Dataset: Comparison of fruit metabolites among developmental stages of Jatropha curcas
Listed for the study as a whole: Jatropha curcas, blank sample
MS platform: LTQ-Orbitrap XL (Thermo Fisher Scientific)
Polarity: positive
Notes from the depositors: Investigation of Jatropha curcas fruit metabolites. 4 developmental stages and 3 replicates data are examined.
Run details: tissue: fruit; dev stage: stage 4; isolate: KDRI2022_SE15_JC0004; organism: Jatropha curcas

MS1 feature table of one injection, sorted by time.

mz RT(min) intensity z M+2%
702.646 5.59 1.1e5 - -
804.577 5.59 1.1e5 - -
618.684 5.59 1.1e5 - -
534.722 5.59 1.0e5 - -
590.679 5.59 1.0e5 - -
206.882 5.59 1.0e5 - -
538.688 5.59 9.3e4 - -
868.571 5.59 8.1e4 - -
709.634 5.59 8.1e4 - -
786.608 5.59 7.5e4 - -
838.539 5.59 7.5e4 - -
972.505 5.59 7.5e4 - -
870.570 5.59 7.3e4 - -
1136.429 5.59 7.2e4 - -
672.657 5.59 6.3e4 - -
733.616 5.59 6.2e4 - -
713.640 5.59 6.1e4 - -
715.635 5.59 5.9e4 - -
621.690 5.59 5.1e4 - -
122.927 5.62 5.3e5 - -
176.894 5.62 5.1e5 - -
718.620 5.62 5.0e5 - -
802.582 5.62 3.8e5 - -
684.632 5.62 2.4e5 - -
210.883 5.62 1.7e5 - -
206.890 5.62 1.4e5 - -
384.772 5.62 1.3e5 - -
552.694 5.62 1.2e5 - -
342.819 5.62 1.2e5 - -
636.656 5.62 1.2e5 - -
874.541 5.62 1.0e5 - -
756.619 5.62 9.7e4 - -
294.844 5.64 3.7e5 - -
375.813 5.64 1.1e5 - -
168.930 5.64 1.0e5 - -
456.706 5.64 5.9e4 - -
294.850 5.64 4.7e4 - -
616.665 5.67 4.6e5 - -
624.678 5.67 4.6e5 - -
122.927 5.67 4.5e5 - -
708.640 5.67 4.3e5 - -
366.778 5.67 4.1e5 - -
542.715 5.67 3.4e5 - -
626.679 5.67 2.8e5 - -
792.601 5.67 2.7e5 - -
876.563 5.67 1.9e5 - -
536.701 5.67 1.8e5 - -
794.598 5.67 1.8e5 - -
206.891 5.67 1.5e5 - -
122.929 5.67 1.5e5 - -
122.929 5.67 1.1e5 - -
692.596 5.67 9.8e4 - -
860.519 5.67 9.7e4 - -
370.747 5.67 9.1e4 - -
286.785 5.67 9.0e4 - -
122.935 5.67 6.3e4 - -
546.683 5.67 6.1e4 - -
690.598 5.67 6.1e4 - -
372.744 5.67 5.8e4 - -
958.504 5.67 5.7e4 - -
798.566 5.67 5.4e4 - -
462.721 5.67 5.4e4 - -
290.863 5.67 4.8e4 - -
206.896 5.67 4.5e4 - -
458.754 5.69 3.3e5 - -
700.609 5.69 2.4e5 - -
246.182 5.69 2.2e5 - -
608.635 5.69 1.2e5 - -
116.891 5.69 1.1e5 - -
424.765 5.69 6.0e4 - -
302.988 5.72 4.3e5 - -
102.091 5.72 4.2e5 - -
123.594 5.72 3.7e5 - -
188.897 5.72 1.2e5 - -
175.119 5.72 1.2e5 - -
217.939 5.72 5.9e4 - -
208.867 5.72 5.5e4 - -
208.973 5.75 5.1e5 - -
498.729 5.75 4.3e5 - -
240.847 5.75 3.8e5 - -
340.803 5.75 2.8e5 - -
882.581 5.75 2.7e5 - -
464.875 5.75 2.4e5 - -
198.124 5.75 1.8e5 - -
628.678 5.75 1.5e5 - -
662.656 5.75 1.4e5 - -
150.941 5.75 1.3e5 - -
399.145 5.75 1.2e5 - -
470.753 5.75 9.5e4 - -
336.818 5.75 9.5e4 - -
342.801 5.75 7.4e4 - -
166.918 5.75 7.2e4 - -
446.775 5.75 7.1e4 - -
179.983 5.75 6.9e4 - -
302.847 5.78 4.8e5 - -
375.864 5.78 4.5e5 - -
336.924 5.78 4.3e5 - -
430.799 5.78 2.8e5 - -
468.755 5.78 2.4e5 - -
596.706 5.78 2.3e5 - -
339.906 5.78 1.9e5 - -
424.815 5.78 1.7e5 - -
280.868 5.78 1.6e5 - -
558.750 5.78 1.6e5 - -
408.819 5.78 1.1e5 - -
173.015 5.78 1.0e5 - -
304.845 5.78 9.8e4 - -
344.906 5.78 9.5e4 - -
142.027 5.78 7.0e4 - -
116.034 5.81 5.2e5 - -
345.890 5.81 3.6e5 - -
209.957 5.81 1.8e5 - -
252.144 5.81 1.4e5 - -
150.076 5.81 1.4e5 - -
473.841 5.81 1.1e5 - -
347.888 5.81 9.3e4 - -
188.067 5.81 9.1e4 - -
277.140 5.81 8.8e4 - -
306.950 5.81 6.7e4 - -
566.731 5.81 5.5e4 - -
381.036 5.81 5.1e4 - -
285.014 5.81 4.9e4 - -
304.150 5.81 4.9e4 - -
310.829 5.84 3.0e5 - -
307.934 5.84 2.5e5 - -
147.074 5.84 2.4e5 - -
272.873 5.84 2.1e5 - -
156.042 5.84 1.9e5 - -
172.001 5.84 1.8e5 - -
350.940 5.84 1.5e5 - -
187.127 5.84 1.4e5 - -
829.394 5.84 1.3e5 2 -
298.993 5.84 1.1e5 - -
358.921 5.84 1.1e5 - -
258.145 5.84 9.8e4 - -
438.780 5.84 9.4e4 - -
134.047 5.84 8.6e4 - -
422.976 5.84 7.9e4 - -
242.912 5.84 7.7e4 - -
193.998 5.84 6.7e4 - -
302.970 5.84 4.7e4 - -
320.965 5.87 3.3e5 - -
222.988 5.87 3.0e5 - -
140.011 5.87 2.6e5 - -
395.059 5.87 2.4e5 1 -
245.983 5.87 2.3e5 - -
167.022 5.87 2.2e5 - -
269.171 5.87 1.9e5 - -
159.042 5.87 1.5e5 - -
265.014 5.87 1.2e5 - -
113.000 5.87 1.1e5 - -
293.027 5.87 8.2e4 - -
101.071 5.87 7.2e4 - -
168.006 5.87 6.8e4 - -
705.186 5.87 4.4e4 - -
286.957 5.90 3.1e5 - -
148.074 5.90 1.5e5 - -
384.934 5.90 1.1e5 - -
557.112 5.90 9.1e4 - -
357.962 5.90 8.2e4 - -
422.890 5.90 6.7e4 - -
404.140 5.90 6.6e4 - -
551.352 5.90 5.7e4 - -
172.072 5.90 5.2e4 - -
346.978 5.90 4.9e4 - -
201.993 5.90 4.5e4 - -
253.092 5.93 3.7e5 1 -
290.064 5.93 2.6e5 - -
354.960 5.93 2.3e5 - -
320.006 5.93 1.9e5 - -
249.001 5.93 1.3e5 - -
397.075 5.93 1.1e5 - -
332.980 5.93 9.5e4 - -
411.054 5.93 8.1e4 - -
321.058 5.93 7.6e4 - -
331.150 5.93 6.8e4 - -
273.120 5.93 6.7e4 - -
351.069 5.93 6.4e4 - -
430.957 5.93 6.0e4 - -
374.130 5.93 5.0e4 - -
130.047 5.93 4.4e4 - -
206.102 5.95 3.4e5 - -
127.039 5.95 2.6e5 - -
399.090 5.95 2.6e5 1 -
261.145 5.95 2.4e5 - -
385.020 5.95 2.2e5 - -
295.024 5.95 1.9e5 - -
365.048 5.95 1.3e5 - -
191.066 5.95 1.1e5 - -
162.076 5.95 1.1e5 - -
393.001 5.95 9.1e4 - -
237.020 5.95 8.6e4 - -
459.111 5.95 8.2e4 - -
275.124 5.95 7.7e4 - -
247.058 5.95 7.5e4 - -
414.046 5.95 7.2e4 - -
258.119 5.95 6.8e4 - -
314.108 5.95 5.7e4 - -
187.060 5.95 5.0e4 - -
199.247 5.95 4.7e4 - -
